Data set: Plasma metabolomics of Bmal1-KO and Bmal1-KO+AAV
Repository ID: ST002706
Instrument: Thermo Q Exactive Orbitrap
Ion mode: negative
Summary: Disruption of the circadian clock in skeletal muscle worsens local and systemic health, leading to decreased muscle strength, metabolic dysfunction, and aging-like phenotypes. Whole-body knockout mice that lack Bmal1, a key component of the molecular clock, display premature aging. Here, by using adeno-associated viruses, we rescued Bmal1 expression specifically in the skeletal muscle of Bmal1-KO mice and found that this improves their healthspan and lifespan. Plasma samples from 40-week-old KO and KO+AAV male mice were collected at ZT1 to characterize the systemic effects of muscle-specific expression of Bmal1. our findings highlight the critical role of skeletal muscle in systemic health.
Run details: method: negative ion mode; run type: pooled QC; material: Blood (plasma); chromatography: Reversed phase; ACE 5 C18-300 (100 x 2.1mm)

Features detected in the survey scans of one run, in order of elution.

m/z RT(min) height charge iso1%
144.943 8.89 2.2e4 - -
126.881 8.89 2.1e4 - -
326.903 8.89 2.1e4 - -
192.066 8.89 3.5e4 - -
257.075 8.89 2.5e4 1 22
361.222 8.92 3.8e4 1 20
203.129 8.92 2.1e4 - -
307.112 8.94 1.7e5 1 17
343.088 8.94 6.0e4 1 19
213.074 8.94 4.9e4 - -
217.108 8.95 4.3e4 1 7
353.117 8.95 4.1e4 - -
157.050 8.95 2.6e4 - -
362.940 8.95 2.5e4 1 20
229.108 8.96 3.1e4 1 17
165.055 8.97 2.4e4 - -
127.076 8.98 7.8e4 1 11
239.053 8.98 6.4e4 1 14
347.120 8.98 2.6e4 - -
231.160 8.98 2.0e4 - -
92.006 8.98 6.1e4 - -
212.102 9.00 2.6e4 - -
265.071 9.05 7.2e4 1 16
92.006 9.05 6.1e4 - -
267.087 9.05 2.1e4 - -
180.899 9.07 2.7e4 - -
200.129 9.08 1.9e4 - -
261.134 9.09 6.2e4 1 13
225.113 9.11 4.1e4 1 14
135.045 9.12 3.6e4 - -
92.006 9.13 5.9e4 - -
409.178 9.14 6.5e4 1 32
96.960 9.15 3.2e4 - -
179.035 9.15 4.0e4 1 7
245.139 9.18 2.1e4 - -
189.113 9.20 4.9e4 1 13
225.075 9.20 2.1e4 - -
229.108 9.21 5.4e4 1 16
231.123 9.21 3.8e4 1 13
217.144 9.21 2.0e4 - -
92.006 9.22 6.2e4 - -
93.007 9.22 3.1e4 - -
90.027 9.23 4.2e4 - -
182.988 9.24 6.1e4 - -
241.039 9.24 5.0e4 - -
180.899 9.24 4.3e4 - -
136.910 9.24 2.3e4 - -
287.044 9.24 2.1e4 - -
361.223 9.25 5.3e4 - -
223.028 9.25 3.6e4 - -
231.069 9.25 8.0e4 - -
213.113 9.25 3.0e4 1 11
215.128 9.27 2.8e4 1 10
231.160 9.27 3.1e4 1 17
92.006 9.30 5.9e4 - -
149.024 9.30 5.2e4 - -
93.007 9.30 3.1e4 - -
92.006 9.34 6.0e4 - -
303.089 9.34 2.5e4 1 10
199.097 9.35 1.3e5 1 12
234.096 9.35 6.4e4 - -
175.062 9.36 3.7e4 - -
174.056 9.37 6.0e4 - -
409.178 9.38 2.5e4 1 31
387.105 9.38 2.2e4 1 26
319.118 9.39 1.4e5 1 18
250.124 9.39 1.1e5 - -
248.112 9.39 4.2e4 - -
164.035 9.39 4.2e4 1 18
92.006 9.41 5.5e4 - -
173.118 9.43 1.0e5 1 8
277.066 9.44 7.1e4 1 13
125.097 9.44 3.9e4 - -
271.049 9.44 2.6e4 - -
345.054 9.44 2.0e4 - -
92.006 9.44 6.9e4 - -
193.050 9.44 2.0e4 - -
162.982 9.45 3.4e4 - -
427.073 9.46 4.2e4 - -
269.101 9.47 2.1e4 - -
139.113 9.47 2.8e4 - -
409.178 9.48 5.5e4 1 36
227.090 9.48 5.0e4 - -
175.097 9.49 4.0e4 1 8
213.074 9.49 7.4e4 - -
243.123 9.50 4.1e4 1 13
239.091 9.51 2.1e4 - -
231.123 9.52 3.1e4 - -
146.090 9.54 3.6e4 - -
229.144 9.55 2.8e4 1 11
171.027 9.55 2.1e4 - -
241.039 9.57 3.2e4 - -
223.028 9.57 2.5e4 - -
130.983 9.59 6.4e4 1 15
197.082 9.59 5.3e4 1 11
92.006 9.61 5.8e4 - -
514.283 9.62 2.9e4 1 38
245.139 9.62 3.8e4 1 7
84.990 9.62 3.2e4 - -
217.108 9.65 2.2e4 - -
